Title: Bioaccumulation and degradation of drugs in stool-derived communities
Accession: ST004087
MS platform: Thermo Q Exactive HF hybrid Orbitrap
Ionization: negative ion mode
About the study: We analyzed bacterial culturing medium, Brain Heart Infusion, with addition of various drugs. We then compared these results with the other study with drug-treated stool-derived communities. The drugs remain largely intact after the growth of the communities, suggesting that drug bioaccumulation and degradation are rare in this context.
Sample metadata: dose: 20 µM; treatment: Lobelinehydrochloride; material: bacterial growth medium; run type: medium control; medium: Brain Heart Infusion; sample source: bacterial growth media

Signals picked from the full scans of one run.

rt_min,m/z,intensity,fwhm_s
2.03,690.385,2.7e5,2
2.03,244.169,2.5e5,3
2.03,311.159,2.2e5,3
2.03,195.113,2.1e5,3
2.03,406.235,1.8e5,5
2.03,78.780,1.7e5,6
2.03,150.055,1.5e5,2
2.03,281.145,1.5e5,3
2.03,250.060,1.3e5,2
2.04,61.987,6.1e5,2
2.04,372.157,3.7e5,3
2.04,582.315,3.6e5,2
2.04,112.963,2.9e5,12
2.04,306.167,1.9e5,3
2.05,340.224,1.4e6,9
2.05,887.469,9.2e5,4
2.05,376.224,8.6e5,3
2.05,346.141,4.6e5,3
2.05,399.262,3.1e5,3
2.05,354.141,2.4e5,3
2.05,489.272,1.9e5,4
2.05,317.170,1.5e5,2
2.05,538.362,1.5e5,2
2.05,78.781,1.4e5,6
2.05,558.258,1.4e5,3
2.06,247.039,4.1e5,3
2.06,329.126,3.9e5,2
2.06,235.120,4.9e5,3
2.07,230.103,1.3e6,4
2.07,192.077,7.3e5,3
2.07,266.115,6.1e5,3
2.07,216.930,4.0e5,4
2.07,390.168,2.7e5,3
2.07,344.097,2.5e5,3
2.07,212.092,2.4e5,4
2.07,268.032,2.2e5,4
2.07,246.848,2.1e5,2
2.07,496.315,1.8e5,3
2.07,433.246,1.4e5,4
2.07,324.791,1.3e5,2
2.08,226.862,1.1e6,2
2.08,144.909,7.0e5,2
2.08,306.157,3.8e5,3
2.08,523.124,2.7e5,2
2.08,80.964,2.6e5,3
2.08,352.163,2.5e5,2
2.08,225.865,2.1e5,2
2.08,187.941,2.0e5,13
2.08,143.901,1.3e5,2
2.08,132.867,1.2e5,5
2.08,267.092,9.4e5,2
2.08,634.325,8.0e5,3
2.08,412.209,4.8e5,3
2.08,575.204,2.9e5,3
2.08,421.137,2.9e5,2
2.08,439.139,1.9e5,3
2.08,125.024,1.7e5,3
2.08,313.098,1.6e5,3
2.09,467.080,8.5e5,3
2.09,165.076,6.7e5,3
2.09,322.072,5.1e5,3
2.09,295.053,4.0e5,4
2.09,143.045,3.5e5,4
2.09,211.082,2.5e5,3
2.09,332.114,2.1e5,2
2.09,215.086,1.6e5,4
2.09,490.187,1.5e5,3
2.09,358.083,1.5e5,3
2.09,434.158,1.5e5,5
2.10,373.069,1.5e6,3
2.10,316.167,1.3e6,2
2.10,173.056,1.3e6,4
2.10,519.159,1.2e6,3
2.10,231.932,9.8e5,17
2.10,442.218,4.5e5,3
2.10,240.099,3.9e5,3
2.10,391.149,3.3e5,2
2.10,537.239,3.2e5,2
2.10,487.187,2.1e5,4
2.10,191.001,1.8e5,2
2.10,391.220,1.7e5,4
2.10,413.277,1.6e5,6
2.10,588.308,1.6e5,3
2.10,454.217,1.3e5,4
2.10,64.769,1.3e5,4
2.11,144.029,1.2e6,2
2.11,509.237,5.1e5,2
2.11,375.121,2.7e5,2
2.11,763.372,2.3e5,2
2.11,685.361,2.3e5,2
2.11,364.201,2.3e5,3
2.11,145.991,2.1e5,4
2.11,539.268,2.0e5,3
2.11,279.070,2.0e5,3
2.11,225.052,1.9e5,6
2.11,359.108,1.3e5,4
2.11,493.188,5.7e5,2
2.11,61.987,5.6e5,4
2.11,527.157,2.3e5,2
2.11,404.113,2.3e5,3
2.11,125.035,1.5e5,3
2.11,501.186,1.5e5,3
2.11,275.071,1.4e5,3
2.12,405.224,1.4e6,4
2.12,441.236,9.1e5,3
2.12,234.101,6.7e5,3
2.12,153.066,3.5e5,2
2.12,264.076,2.2e5,2
2.12,281.125,1.8e5,3
2.12,303.050,1.7e5,3
2.12,454.232,1.6e5,3
2.12,413.004,1.3e5,3
2.12,488.216,1.3e5,2
2.13,245.114,1.0e6,5
2.13,259.130,8.0e5,6
2.13,261.055,7.7e5,3
2.13,358.181,3.9e5,7
2.13,211.028,3.6e5,17
2.13,671.306,3.3e5,3
2.13,100.003,3.0e5,5
2.13,392.220,2.3e5,4
2.13,429.218,1.9e5,5
2.13,681.348,1.6e5,2
2.14,314.184,1.3e6,3
2.14,412.134,2.6e5,3
2.14,203.067,2.5e5,6
2.14,348.193,2.4e5,3
2.14,385.246,1.8e5,2
2.14,361.137,1.7e5,3
2.14,587.330,1.4e5,3
2.14,443.179,1.3e5,3
2.14,324.094,1.3e5,3
2.14,139.984,1.0e6,3
2.14,342.167,9.9e5,3
2.14,219.008,4.9e5,3
2.14,322.131,3.5e5,2
2.14,302.162,1.8e5,2
2.14,362.209,1.7e5,2
2.14,440.201,1.6e5,5
2.15,295.112,7.3e5,3
2.15,526.234,3.6e5,3
2.15,415.220,1.8e5,3
2.15,317.135,1.7e5,4
2.15,602.287,1.4e5,2
2.16,378.143,7.3e5,3
2.16,302.151,5.5e5,3
2.16,214.072,3.1e5,4
2.16,128.959,1.7e5,13
2.16,195.114,1.7e5,2
2.16,678.384,1.3e5,3
2.16,344.146,9.2e5,2
2.16,296.100,6.5e5,2
2.16,424.184,5.4e5,2
2.16,333.029,4.1e5,2
2.16,264.088,4.1e5,3
2.16,233.091,3.4e5,3
2.16,477.272,3.4e5,3
2.16,235.110,3.2e5,2
2.16,536.263,2.9e5,3
2.16,309.121,2.9e5,2
2.16,505.194,2.7e5,3
2.16,233.093,2.7e5,4
2.16,280.083,2.4e5,2
2.16,383.194,2.3e5,10
2.16,439.209,2.2e5,3
2.16,215.140,2.2e5,3
2.16,331.081,2.0e5,3
2.16,560.321,1.7e5,3
2.16,222.044,1.7e5,2
2.16,183.092,1.6e5,2
2.16,379.035,1.4e5,2
2.16,367.163,1.4e5,2
2.16,463.231,1.3e5,2
2.17,437.277,1.2e6,5
2.17,360.195,6.6e5,3
2.17,428.202,3.9e5,3
2.17,603.266,3.4e5,2
2.17,246.098,3.0e5,6
2.17,579.352,2.7e5,2
2.17,397.246,2.5e5,7
2.17,463.211,2.3e5,3
2.17,522.330,2.3e5,4
2.17,470.214,1.9e5,2
2.17,399.262,1.6e5,4
2.17,443.288,1.5e5,2
2.17,535.278,1.4e5,2
2.17,655.383,1.3e5,3
2.18,343.149,3.6e5,2
2.18,219.089,3.4e5,2
2.18,431.231,1.8e5,6
2.18,396.173,1.7e5,2
2.19,525.249,1.4e6,3
2.19,151.060,3.9e5,3
2.19,412.173,3.1e5,6
2.19,215.868,3.7e5,2
2.19,197.066,3.2e5,5
2.19,219.845,2.7e5,3
2.19,151.039,2.3e5,3
2.19,205.073,2.1e5,2
2.19,221.842,1.6e5,2
